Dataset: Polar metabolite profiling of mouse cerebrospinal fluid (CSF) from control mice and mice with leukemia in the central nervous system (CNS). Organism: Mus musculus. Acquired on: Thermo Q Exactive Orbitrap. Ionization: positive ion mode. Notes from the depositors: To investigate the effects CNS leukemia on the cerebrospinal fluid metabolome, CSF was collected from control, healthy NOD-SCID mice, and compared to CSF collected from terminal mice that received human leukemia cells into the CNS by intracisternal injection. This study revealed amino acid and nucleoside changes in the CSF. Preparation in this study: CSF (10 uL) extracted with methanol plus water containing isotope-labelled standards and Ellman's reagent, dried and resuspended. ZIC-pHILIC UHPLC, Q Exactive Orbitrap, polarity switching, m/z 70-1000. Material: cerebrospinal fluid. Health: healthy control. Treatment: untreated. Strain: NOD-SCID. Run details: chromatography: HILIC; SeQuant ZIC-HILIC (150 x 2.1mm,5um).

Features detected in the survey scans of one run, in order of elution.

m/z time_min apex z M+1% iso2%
222.060 11.15 8.3e5 - - -
171.040 11.15 6.7e5 - - -
141.018 11.15 5.4e5 - - -
257.029 11.15 5.3e5 - - -
319.063 11.15 4.9e5 - - -
441.065 11.15 4.3e5 - - -
297.021 11.15 4.1e5 - - -
286.055 11.15 3.9e5 - - -
300.091 11.15 3.6e5 - - -
250.055 11.15 3.5e5 - - -
115.039 11.15 2.9e5 - - -
458.021 11.15 2.4e5 - - -
464.102 11.15 2.3e5 - - -
171.028 11.15 2.2e5 - - -
145.069 11.15 2.1e5 - - -
428.081 11.15 2.1e5 - - -
349.087 11.15 2.1e5 - - -
378.102 11.17 1.1e6 - - -
292.066 11.17 6.3e5 - - -
305.047 11.17 6.1e5 - - -
476.102 11.17 4.0e5 - - -
324.128 11.17 3.3e5 - - -
359.137 11.17 2.8e5 - - -
245.029 11.17 2.5e5 - - -
508.002 11.17 2.4e5 - - -
259.055 11.17 2.3e5 - - -
476.033 11.17 2.3e5 - - -
252.992 11.17 2.2e5 - - -
373.075 11.17 2.0e5 - - -
377.118 11.17 1.9e5 - - -
191.066 11.20 2.3e6 - - -
354.082 11.20 6.8e5 - - -
317.049 11.20 5.2e5 - - -
279.070 11.20 4.6e5 - - -
456.134 11.20 2.8e5 - - -
311.108 11.20 2.4e5 - - -
180.050 11.23 2.2e6 - - -
221.149 11.23 5.3e5 - - -
268.066 11.23 3.5e5 - - -
317.060 11.23 2.5e5 - - -
333.042 11.25 2.7e5 - - -
291.129 11.28 2.3e6 1 12 -
338.107 11.28 1.6e6 - - -
218.065 11.28 1.2e6 - - -
352.086 11.28 6.8e5 - - -
296.160 11.28 2.4e5 - - -
401.070 11.28 2.1e5 - - -
116.070 11.28 1.9e5 - - -
134.081 11.28 1.8e5 - - -
447.074 11.28 1.8e5 - - -
280.066 11.31 1.1e6 - - -
359.069 11.31 7.3e5 - - -
331.065 11.31 3.4e5 - - -
380.081 11.31 2.5e5 - - -
520.128 11.31 2.5e5 - - -
343.065 11.31 2.5e5 - - -
228.134 11.31 2.4e5 - - -
442.118 11.31 2.2e5 - - -
219.133 11.31 2.2e5 - - -
302.048 11.31 2.1e5 - - -
147.113 11.31 2.1e5 - - -
440.081 11.31 2.0e5 - - -
267.118 11.31 1.9e5 - - -
482.113 11.31 1.8e5 - - -
368.118 11.33 2.1e6 1 13 -
335.071 11.33 5.3e5 - - -
177.050 11.36 3.7e5 - - -
382.145 11.39 4.8e5 - - -
305.097 11.41 2.0e6 1 14 -
277.066 11.41 1.5e6 - - -
334.087 11.41 1.2e6 - - -
247.055 11.41 1.2e6 - - -
350.155 11.41 1.1e6 - - -
375.114 11.41 6.9e5 - - -
210.196 11.41 4.4e5 - - -
424.108 11.41 4.0e5 - - -
283.055 11.41 3.8e5 - - -
295.084 11.41 2.4e5 - - -
384.092 11.41 2.4e5 - - -
327.080 11.41 2.2e5 - - -
392.081 11.41 2.2e5 - - -
374.070 11.41 1.9e5 - - -
342.102 11.44 3.8e5 - - -
315.081 11.44 2.8e5 - - -
206.092 11.44 2.7e5 - - -
261.060 11.44 2.5e5 - - -
330.029 11.44 2.2e5 - - -
427.095 11.44 2.0e5 - - -
87.055 11.44 1.9e5 - - -
156.085 11.44 1.9e5 - - -
127.058 11.44 1.8e5 - - -
381.042 11.44 1.8e5 - - -
360.113 11.47 1.9e6 - - -
388.144 11.47 1.4e6 1 14 -
307.065 11.47 1.1e6 - - -
365.068 11.47 1.0e6 - - -
249.071 11.47 5.2e5 - - -
394.097 11.47 4.8e5 - - -
332.060 11.47 3.9e5 - - -
470.093 11.47 3.5e5 - - -
